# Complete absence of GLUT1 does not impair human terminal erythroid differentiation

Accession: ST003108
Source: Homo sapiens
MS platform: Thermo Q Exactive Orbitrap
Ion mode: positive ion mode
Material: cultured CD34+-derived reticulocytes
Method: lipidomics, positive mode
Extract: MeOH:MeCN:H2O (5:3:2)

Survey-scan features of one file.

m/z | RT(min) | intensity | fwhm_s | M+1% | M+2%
498.9610 | 0.27 | 4.4e5 | 6 | - | -
334.8603 | 0.27 | 4.2e5 | 5 | - | -
259.9650 | 0.27 | 3.9e5 | 5 | - | -
336.8573 | 0.27 | 3.6e5 | 5 | - | -
240.8595 | 0.27 | 3.3e5 | 7 | - | -
192.0145 | 0.27 | 3.1e5 | 6 | - | -
260.9278 | 0.29 | 1.2e7 | 7 | 4 | 39
365.0729 | 0.29 | 8.0e6 | 5 | 10 | -
276.9018 | 0.29 | 6.3e6 | 6 | - | -
447.0758 | 0.29 | 4.5e6 | 6 | 13 | -
381.0466 | 0.29 | 3.9e6 | 6 | - | -
424.9337 | 0.29 | 3.6e6 | 6 | - | -
408.9599 | 0.29 | 3.0e6 | 6 | - | -
463.0498 | 0.29 | 2.9e6 | 6 | - | -
278.8991 | 0.29 | 2.8e6 | 6 | - | -
490.9630 | 0.29 | 2.5e6 | 6 | - | -
292.8756 | 0.29 | 2.5e6 | 5 | - | -
529.0791 | 0.29 | 1.9e6 | 5 | - | -
482.8926 | 0.29 | 1.9e6 | 6 | - | -
426.9310 | 0.29 | 1.5e6 | 5 | - | -
572.9661 | 0.29 | 1.4e6 | 5 | - | -
342.9308 | 0.29 | 1.4e6 | 6 | - | -
294.8732 | 0.29 | 1.3e6 | 5 | - | -
397.0207 | 0.29 | 1.3e6 | 5 | - | -
484.8896 | 0.29 | 1.2e6 | 5 | - | -
611.0818 | 0.29 | 1.2e6 | 5 | - | -
498.8665 | 0.29 | 1.2e6 | 6 | - | -
326.9569 | 0.29 | 1.2e6 | 6 | - | -
284.0092 | 0.29 | 1.2e6 | 5 | - | -
564.8955 | 0.29 | 1.1e6 | 4 | - | -
580.8694 | 0.29 | 1.0e6 | 4 | - | -
500.8634 | 0.29 | 1.0e6 | 4 | - | -
442.9050 | 0.29 | 1.0e6 | 5 | - | -
416.8632 | 0.29 | 9.6e5 | 5 | - | -
299.9831 | 0.29 | 9.6e5 | 5 | - | -
410.9568 | 0.29 | 9.0e5 | 5 | - | -
521.0087 | 0.29 | 8.2e5 | 5 | - | -
176.0406 | 0.29 | 7.6e5 | 6 | - | -
492.9595 | 0.29 | 7.4e5 | 5 | - | -
298.0250 | 0.29 | 7.4e5 | 5 | - | -
662.8721 | 0.29 | 7.3e5 | 4 | - | -
646.8985 | 0.29 | 6.9e5 | 4 | - | -
582.8670 | 0.29 | 6.8e5 | 4 | - | -
358.9047 | 0.29 | 6.7e5 | 5 | - | -
505.0344 | 0.29 | 6.5e5 | 7 | - | -
603.0115 | 0.29 | 5.3e5 | 5 | - | -
313.9987 | 0.29 | 5.1e5 | 5 | - | -
290.1448 | 0.29 | 4.8e5 | 6 | - | -
641.1273 | 0.29 | 4.8e5 | 7 | - | -
587.0376 | 0.29 | 4.8e5 | 5 | - | -
441.0025 | 0.29 | 4.7e5 | 7 | - | -
425.0277 | 0.29 | 4.6e5 | 5 | - | -
516.8373 | 0.29 | 4.5e5 | 5 | - | -
344.9277 | 0.29 | 4.2e5 | 5 | - | -
536.9827 | 0.29 | 3.8e5 | 5 | - | -
165.0134 | 0.29 | 3.8e5 | 6 | - | -
135.9771 | 0.29 | 3.6e5 | 6 | - | -
150.9768 | 0.29 | 3.2e5 | 5 | - | -
262.8415 | 0.29 | 3.1e5 | 5 | - | -
264.9230 | 0.29 | 3.0e5 | 5 | - | -
360.9018 | 0.29 | 2.7e5 | 5 | - | -
280.8970 | 0.29 | 2.7e5 | 5 | - | -
320.8657 | 0.29 | 2.1e5 | 6 | - | -
268.9982 | 0.31 | 5.1e7 | 6 | 7 | 1
284.9721 | 0.31 | 3.8e7 | 6 | 7 | 7
186.9953 | 0.31 | 2.0e7 | 6 | 5 | -
202.9692 | 0.31 | 1.3e7 | 6 | 4 | 7
448.9782 | 0.31 | 1.2e7 | 5 | 11 | 7
300.9461 | 0.31 | 1.1e7 | 6 | 7 | 13
433.0044 | 0.31 | 1.1e7 | 5 | 12 | -
366.9753 | 0.31 | 8.5e6 | 6 | 10 | 6
530.9814 | 0.31 | 7.8e6 | 5 | 12 | 7
515.0076 | 0.31 | 7.2e6 | 5 | 13 | -
351.0013 | 0.31 | 6.6e6 | 6 | 9 | -
464.9523 | 0.31 | 6.0e6 | 5 | 10 | 12
218.9432 | 0.31 | 5.2e6 | 6 | - | -
546.9553 | 0.31 | 4.4e6 | 5 | 13 | 17
382.9491 | 0.31 | 4.3e6 | 6 | 7 | 13
180.9038 | 0.31 | 3.9e6 | 10 | - | -
612.9842 | 0.31 | 3.3e6 | 5 | 15 | -
506.9372 | 0.31 | 3.2e6 | 6 | - | -
597.0103 | 0.31 | 2.8e6 | 5 | 16 | -
628.9579 | 0.31 | 2.2e6 | 4 | - | -
522.9111 | 0.31 | 2.2e6 | 5 | - | -
316.9201 | 0.31 | 2.0e6 | 6 | - | -
440.9078 | 0.31 | 2.0e6 | 5 | - | -
588.9399 | 0.31 | 1.9e6 | 5 | - | -
694.9871 | 0.31 | 1.7e6 | 4 | - | -
480.9261 | 0.31 | 1.7e6 | 4 | - | -
545.0530 | 0.31 | 1.5e6 | 5 | - | -
604.9138 | 0.31 | 1.5e6 | 5 | - | -
562.9293 | 0.31 | 1.5e6 | 4 | - | -
679.0132 | 0.31 | 1.4e6 | 4 | - | -
241.0083 | 0.31 | 1.4e6 | 6 | - | -
508.9344 | 0.31 | 1.3e6 | 5 | - | -
398.9231 | 0.31 | 1.1e6 | 4 | - | -
710.9608 | 0.31 | 1.1e6 | 4 | - | -
479.0238 | 0.31 | 1.1e6 | 5 | - | -
524.9080 | 0.31 | 1.0e6 | 5 | - | -
670.9428 | 0.31 | 1.0e6 | 5 | - | -
